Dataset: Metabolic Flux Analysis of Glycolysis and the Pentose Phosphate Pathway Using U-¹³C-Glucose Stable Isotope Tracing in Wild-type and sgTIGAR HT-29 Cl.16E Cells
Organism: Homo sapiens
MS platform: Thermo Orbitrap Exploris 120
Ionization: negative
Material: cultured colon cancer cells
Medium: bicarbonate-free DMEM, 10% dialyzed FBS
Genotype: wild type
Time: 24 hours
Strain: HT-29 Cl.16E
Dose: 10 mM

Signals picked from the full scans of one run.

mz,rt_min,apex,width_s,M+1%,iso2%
74.025,4.68,4.7e6,2,-,-
170.057,4.68,4.0e6,2,-,-
242.080,4.69,4.9e7,3,7,1
316.117,4.69,1.6e7,3,12,2
245.090,4.69,1.5e7,3,5,1
319.127,4.69,5.4e6,3,8,3
131.046,4.69,3.5e6,2,6,5
74.025,4.70,7.5e6,1,-,-
104.035,4.70,7.4e6,1,-,-
76.031,4.70,2.4e6,2,-,-
102.056,4.71,5.4e6,2,5,-
104.035,4.71,1.0e7,3,-,-
105.039,4.71,6.8e6,2,-,-
74.025,4.71,7.6e6,2,3,-
105.039,4.72,7.1e6,1,-,-
107.045,4.72,5.7e6,2,-,-
234.070,4.72,3.3e6,2,-,-
76.031,4.72,2.7e6,2,-,-
231.060,4.72,2.6e6,2,-,-
106.042,4.72,2.2e6,3,5,-
232.063,4.72,3.5e6,2,-,-
189.013,4.73,2.3e6,2,-,-
319.136,4.79,3.6e6,2,-,-
87.009,4.79,2.5e6,1,3,-
239.077,4.80,1.0e7,2,9,2
201.071,4.80,4.5e6,3,1,1
215.033,4.80,3.9e6,3,7,33
118.051,4.80,2.2e6,3,6,-
179.056,4.80,9.0e7,2,0,1
161.046,4.80,9.6e6,2,7,1
180.059,4.80,6.2e6,2,3,2
141.017,4.90,7.3e6,1,-,-
141.017,4.93,7.2e6,2,-,-
141.017,5.03,6.1e6,5,-,-
141.017,5.11,3.9e6,2,-,-
214.049,5.12,7.6e7,2,7,2
217.059,5.12,8.2e6,2,11,7
299.026,5.12,5.3e6,3,7,1
451.086,5.12,3.9e6,2,16,7
140.012,5.12,2.4e6,2,-,-
141.017,5.17,4.8e6,4,-,-
552.094,5.33,4.3e6,3,49,22
550.087,5.33,1.0e7,3,-,-
551.091,5.33,7.3e6,3,-,-
545.071,5.33,7.2e6,3,15,6
672.135,5.33,5.5e6,3,-,-
673.139,5.33,4.3e6,3,59,31
151.063,5.34,1.1e7,1,-,-
150.059,5.34,6.3e6,1,-,-
667.119,5.34,3.7e6,3,23,7
314.119,5.35,2.4e6,2,7,20
201.071,5.35,2.2e6,3,-,-
148.053,5.35,1.9e7,1,-,-
191.020,5.36,4.0e6,3,13,-
193.026,5.36,3.7e6,2,-,-
151.063,5.36,8.3e7,2,0,1
150.059,5.36,4.9e7,2,-,-
146.046,5.36,2.4e7,2,12,-
149.056,5.36,1.9e7,2,-,-
133.052,5.36,1.8e7,2,-,-
106.069,5.36,1.3e7,1,-,-
132.049,5.36,1.2e7,2,-,-
105.066,5.36,7.3e6,2,-,-
130.042,5.36,5.1e6,2,-,-
104.063,5.36,2.5e6,2,-,-
106.069,5.36,1.1e7,2,-,-
128.035,5.36,6.5e6,2,11,-
131.045,5.36,4.3e6,2,-,-
102.056,5.36,4.1e6,2,-,-
324.111,5.36,2.9e6,2,-,-
325.115,5.36,2.7e6,2,-,-
273.038,5.37,2.8e7,2,9,2
132.049,5.37,9.6e6,2,-,-
193.026,5.37,4.2e6,1,19,-
103.059,5.37,2.9e6,2,-,-
134.037,5.37,2.6e6,1,-,-
100.934,5.37,2.4e6,4,-,-
136.044,5.37,1.4e7,1,-,-
135.040,5.37,1.4e7,1,-,-
226.094,5.37,2.2e6,2,-,-
134.037,5.38,6.1e6,1,-,-
111.009,5.38,2.9e6,3,-,-
90.047,5.38,2.9e6,2,-,-
173.009,5.38,2.8e6,2,6,-
88.040,5.38,2.4e6,2,-,-
136.044,5.39,1.8e7,2,1,1
132.030,5.39,9.4e6,2,13,-
91.050,5.39,6.2e6,2,-,-
225.099,5.44,2.5e6,3,10,-
141.017,5.45,3.4e6,4,-,-
141.017,5.51,3.4e6,7,-,-
121.033,5.55,4.9e6,1,-,-
117.019,5.56,5.0e6,2,9,1
76.040,5.57,3.7e6,2,-,-
121.033,5.57,6.8e6,2,-,-
73.030,5.57,3.0e6,2,-,-
622.128,5.59,8.8e7,2,6,4
621.124,5.59,7.7e7,2,-,-
619.118,5.59,6.2e7,2,-,-
614.101,5.59,4.5e7,2,14,9
620.121,5.59,4.5e7,2,-,-
613.098,5.59,1.8e7,2,-,-
611.091,5.59,1.3e7,2,-,-
618.114,5.59,1.2e7,2,-,-
612.094,5.59,1.1e7,2,-,-
617.111,5.59,9.6e6,2,-,-
606.074,5.59,8.2e6,2,18,10
643.106,5.59,3.6e6,2,-,-
641.100,5.59,2.4e6,3,-,-
644.110,5.59,3.6e6,3,6,-
202.079,5.59,2.5e6,2,14,-
271.926,5.60,4.5e6,1,12,2
172.001,5.60,2.7e6,1,-,-
96.970,5.60,3.5e6,2,-,-
141.017,5.61,2.8e6,3,-,-
319.064,5.64,1.7e7,2,34,-
318.061,5.64,1.2e7,2,-,-
321.071,5.64,6.7e6,2,1,2
336.069,5.68,1.3e7,2,7,2
333.059,5.68,1.2e7,2,10,4
216.928,5.69,5.8e6,1,-,-
96.970,5.70,2.1e8,2,-,-
78.959,5.70,1.2e8,2,0,-
278.950,5.70,3.6e6,4,-,-
414.846,5.71,2.1e7,4,5,3
512.823,5.71,4.0e6,4,6,-
316.869,5.71,2.3e6,4,-,-
96.970,5.71,2.3e8,2,0,1
176.936,5.71,1.4e8,4,0,-
194.946,5.71,5.0e7,3,-,-
158.925,5.71,2.7e7,3,-,-
216.928,5.71,7.5e6,2,-,-
198.918,5.71,5.9e6,4,-,-
334.880,5.71,3.3e6,4,-,-
314.905,5.72,6.6e6,5,-,-
203.087,5.72,2.5e6,3,-,-
202.079,5.72,4.5e6,3,19,-
292.923,5.73,4.2e6,5,-,-
236.903,5.73,3.7e6,4,-,-
78.959,5.73,9.7e7,1,-,-
178.884,5.73,2.5e6,4,-,-
196.895,5.74,1.6e7,8,-,-
178.884,5.74,2.9e6,4,-,-
96.970,5.75,1.7e8,2,-,-
78.959,5.76,5.3e7,2,-,-
624.177,5.77,2.5e6,2,14,6
399.102,5.77,4.9e6,2,-,-
78.959,5.78,3.0e7,1,-,-
96.960,5.78,2.2e6,2,-,-
118.014,5.80,3.2e6,2,-,-
411.022,5.80,2.3e6,2,-,-
168.981,5.81,4.5e6,1,-,-
579.095,5.81,4.8e7,2,5,4
578.091,5.81,3.8e7,2,-,-
576.085,5.81,2.5e7,2,-,-
577.088,5.81,1.6e7,2,-,-
571.068,5.81,1.0e7,2,17,19
575.081,5.81,2.9e6,2,-,-
78.959,5.82,2.5e7,1,-,-
431.039,5.82,9.4e6,3,-,-
432.042,5.82,8.6e6,3,-,-
433.046,5.82,5.8e6,3,-,-
426.022,5.82,5.2e6,3,15,5
434.049,5.82,2.8e6,3,-,-
191.020,5.82,2.5e6,1,13,-
137.028,5.82,1.4e7,3,1,1
168.981,5.82,8.8e6,2,9,4
118.014,5.82,4.0e6,8,-,-
136.024,5.83,1.2e7,5,-,-
135.021,5.83,4.9e6,4,-,-
210.029,5.83,1.1e7,2,5,1
176.936,5.83,4.1e6,3,-,-
632.100,5.83,3.5e6,2,13,5
289.995,5.83,3.4e6,2,5,-
96.970,5.84,1.4e7,3,-,-
421.064,5.84,8.8e6,2,8,2
192.018,5.84,2.8e6,2,4,-
78.959,5.84,4.4e7,2,0,1
137.028,5.84,1.4e7,2,-,-
133.014,5.84,5.4e6,4,-,-
119.017,5.84,4.7e6,8,-,-
265.043,5.85,3.8e6,2,-,-
135.021,5.85,3.7e6,3,-,-
193.026,5.87,3.6e6,5,20,-
191.020,5.87,3.8e6,3,13,-
96.970,5.88,5.1e6,2,-,-
133.014,5.88,3.7e6,2,-,-
135.021,5.91,3.0e6,2,-,-
96.970,5.92,4.2e6,2,-,-
265.043,5.92,2.4e6,2,-,-
89.043,5.93,2.5e6,2,-,-
89.043,5.94,5.6e6,1,1,1
134.036,5.94,4.6e6,1,1,1
88.040,5.94,4.2e6,1,-,-
96.970,5.94,3.5e6,1,-,-
178.026,5.95,2.6e6,2,-,-
179.029,5.95,2.6e6,2,-,-
132.029,5.95,2.4e6,2,-,-
133.033,5.95,5.1e6,3,-,-
89.043,5.96,5.7e6,2,-,-
134.036,5.96,4.3e6,1,-,-
88.040,5.96,3.7e6,2,-,-
89.043,5.96,4.2e6,1,-,-
137.028,5.99,7.7e6,1,-,-
135.021,5.99,2.9e6,3,2,-
78.959,5.99,2.7e6,1,-,-
189.052,6.01,6.5e6,1,11,25
96.970,6.01,3.1e6,2,-,-
191.020,6.01,3.0e6,2,14,-
193.065,6.01,2.6e6,2,-,-
135.021,6.01,4.7e6,2,-,-
192.062,6.01,2.6e6,2,-,-
137.028,6.02,1.2e7,2,1,-
136.024,6.02,1.1e7,4,-,-
133.014,6.02,5.9e6,9,14,-
119.017,6.02,4.3e6,5,1,1
191.020,6.02,3.3e6,1,12,-
193.026,6.02,3.2e6,3,-,-
115.004,6.02,2.4e6,2,-,-
78.959,6.03,7.8e6,2,-,-
168.043,6.03,1.5e7,5,5,1
242.080,6.03,4.3e6,5,8,2
135.021,6.04,4.5e6,2,-,-
78.959,6.05,7.6e6,2,-,-
135.021,6.07,3.6e6,2,-,-
78.959,6.11,3.4e6,1,-,-
265.043,6.12,4.2e6,3,-,-
96.970,6.12,2.6e6,3,-,-
137.028,6.13,6.7e6,3,-,-
191.020,6.13,6.0e6,2,8,-
196.036,6.14,2.3e6,2,-,-
193.026,6.14,6.4e6,2,17,-
195.033,6.14,2.8e6,2,-,-
111.009,6.14,2.6e6,1,-,-
96.960,6.15,7.6e7,1,0,5
194.927,6.16,2.1e7,2,0,9
259.839,6.16,2.9e6,1,-,-
96.960,6.16,8.3e7,1,0,4
216.909,6.16,2.7e6,2,-,-
136.024,6.18,2.7e6,2,-,-
191.020,6.19,5.9e6,1,11,-
193.026,6.19,5.9e6,1,17,-
111.009,6.19,2.4e6,1,-,-
137.028,6.19,4.0e6,3,-,-
193.026,6.23,4.5e6,2,20,-
191.020,6.23,4.3e6,2,-,-
259.022,6.23,2.2e6,2,6,-
187.996,6.24,2.7e6,2,-,-
136.054,6.24,2.4e6,1,-,-
78.959,6.24,3.9e6,4,-,-
533.978,6.24,3.4e6,3,55,-
431.039,6.24,2.6e6,5,-,-
511.005,6.24,2.5e7,5,-,-
512.009,6.24,2.3e7,5,-,-
513.012,6.24,1.7e7,5,48,27
505.988,6.24,1.4e7,5,14,4
593.999,6.24,1.1e7,4,-,-
592.996,6.24,9.8e6,4,-,-
397.920,6.24,8.5e6,4,14,14
201.026,6.24,8.0e6,4,8,12
266.485,6.24,6.8e6,4,-,-
265.984,6.24,6.7e6,4,-,-
134.047,6.24,6.3e6,4,-,-
587.979,6.24,6.0e6,4,26,13
135.051,6.24,3.8e6,2,-,-
532.975,6.24,2.9e6,3,51,-
534.981,6.24,2.6e6,3,34,-
415.931,6.25,4.9e6,3,13,15
266.987,6.25,4.7e6,4,50,-
193.026,6.25,4.1e6,1,-,-
263.475,6.25,3.7e6,4,7,11
595.003,6.25,7.3e6,4,53,-
193.026,6.30,6.0e6,7,-,-
191.020,6.30,5.3e6,4,-,-
111.009,6.30,2.2e6,6,-,-
425.081,6.32,3.4e6,4,16,9
430.097,6.32,2.3e6,3,28,8
191.020,6.32,5.2e6,1,12,-
195.033,6.33,3.1e6,4,-,-
197.040,6.33,2.4e6,2,-,-
196.036,6.36,3.9e6,10,-,-
197.040,6.36,2.7e6,2,-,-
193.026,6.46,2.8e6,2,-,-
115.022,6.47,2.4e6,1,-,-
115.022,6.52,8.2e6,2,-,-
194.030,6.52,5.1e6,2,-,-
112.012,6.52,2.3e6,2,-,-
197.040,6.52,2.1e7,3,-,-
195.033,6.52,1.3e7,2,-,-
116.026,6.52,9.5e6,1,-,-
191.020,6.52,5.6e6,2,-,-
114.019,6.52,4.6e6,3,-,-
113.016,6.52,3.1e6,2,-,-
300.010,6.52,2.3e6,4,-,-
301.014,6.52,2.2e6,3,8,4
115.022,6.53,8.6e6,5,-,-
112.012,6.53,2.2e6,1,-,-
116.026,6.53,9.1e6,3,-,-
201.025,6.54,2.2e6,3,15,-
571.976,6.55,2.4e6,5,-,-
490.988,6.55,1.8e7,4,-,-
487.978,6.55,9.0e6,4,-,-
482.961,6.55,3.7e6,4,10,6
489.985,6.56,1.3e7,4,-,-
488.981,6.56,4.9e6,4,-,-
411.022,6.56,2.8e6,5,-,-
572.979,6.56,3.4e6,5,14,13
191.020,6.58,5.7e6,1,-,-
191.020,6.60,7.6e6,1,-,-
112.012,6.60,2.5e6,2,-,-
196.036,6.61,2.4e7,11,-,-
197.040,6.61,2.1e7,6,1,2
193.026,6.61,1.5e7,7,-,-
195.033,6.61,1.4e7,7,-,-
191.020,6.61,9.4e6,3,-,-
116.026,6.61,9.2e6,3,-,-
115.022,6.61,8.9e6,2,-,-
194.030,6.61,6.0e6,3,-,-
114.019,6.61,4.5e6,3,-,-
111.009,6.61,3.8e6,7,-,-
113.016,6.61,3.7e6,2,-,-
112.012,6.62,3.4e6,5,-,-
616.161,6.62,2.4e7,4,-,-
618.168,6.62,2.1e7,4,58,-
615.158,6.62,2.1e7,4,-,-
613.152,6.62,1.8e7,4,51,-
617.165,6.62,1.7e7,4,-,-
307.075,6.62,7.2e6,4,-,-
309.584,6.62,5.2e6,4,-,-
620.175,6.63,1.4e7,4,-,-
611.145,6.63,1.4e7,4,27,-
621.179,6.63,9.7e6,4,-,-
307.577,6.63,8.3e6,4,-,-
308.580,6.63,7.3e6,4,58,-
622.182,6.63,6.7e6,4,-,-
308.079,6.63,5.9e6,4,-,-
305.069,6.63,5.3e6,3,27,-
272.089,6.63,2.5e6,4,12,-
310.587,6.63,2.5e6,3,57,-
306.072,6.63,5.8e6,3,55,-
623.186,6.63,4.4e6,4,30,17
113.016,6.63,4.1e6,2,-,-
310.085,6.63,3.7e6,4,-,-
115.022,6.64,8.0e6,1,-,-
116.026,6.65,8.3e6,3,-,-
191.020,6.78,4.6e6,1,14,1
585.047,6.79,2.8e6,3,18,16
593.074,6.79,1.2e7,3,6,4
592.071,6.79,1.0e7,3,-,-
196.036,6.79,8.8e6,4,-,-
197.040,6.79,7.6e6,4,-,-
590.064,6.79,6.9e6,3,-,-
193.026,6.79,6.9e6,4,-,-
195.033,6.79,5.9e6,3,-,-
591.067,6.79,4.3e6,3,-,-
116.026,6.79,3.4e6,4,-,-
115.022,6.79,3.3e6,4,-,-
194.030,6.80,2.4e6,3,-,-
141.017,6.98,2.2e6,5,5,1
173.104,7.09,3.9e6,9,7,1
146.966,7.17,2.2e6,21,-,-
146.966,7.25,2.2e6,5,-,-
145.098,7.54,5.0e6,9,7,-
146.966,7.55,2.2e6,4,-,-
146.966,7.84,2.2e6,8,-,-
146.966,7.98,2.4e6,8,-,-
146.966,8.00,2.4e6,1,-,-
146.966,8.06,2.6e6,4,-,-
146.966,8.15,2.7e6,4,-,-
146.966,8.19,2.8e6,2,-,-
146.966,8.26,2.9e6,5,-,-
146.966,8.32,3.0e6,4,-,-
146.966,8.53,3.3e6,11,-,-
146.966,8.61,3.4e6,5,-,-
146.966,8.70,3.5e6,5,-,-
146.966,8.78,3.7e6,5,-,-
146.966,8.82,3.8e6,1,-,-
146.966,8.85,3.8e6,2,-,-
146.966,8.87,3.9e6,2,-,-
146.966,8.94,4.0e6,2,-,-
146.966,8.97,3.9e6,2,-,-
146.966,9.02,4.0e6,5,-,-
146.966,9.30,4.2e6,6,-,-
146.966,9.34,4.2e6,5,-,-
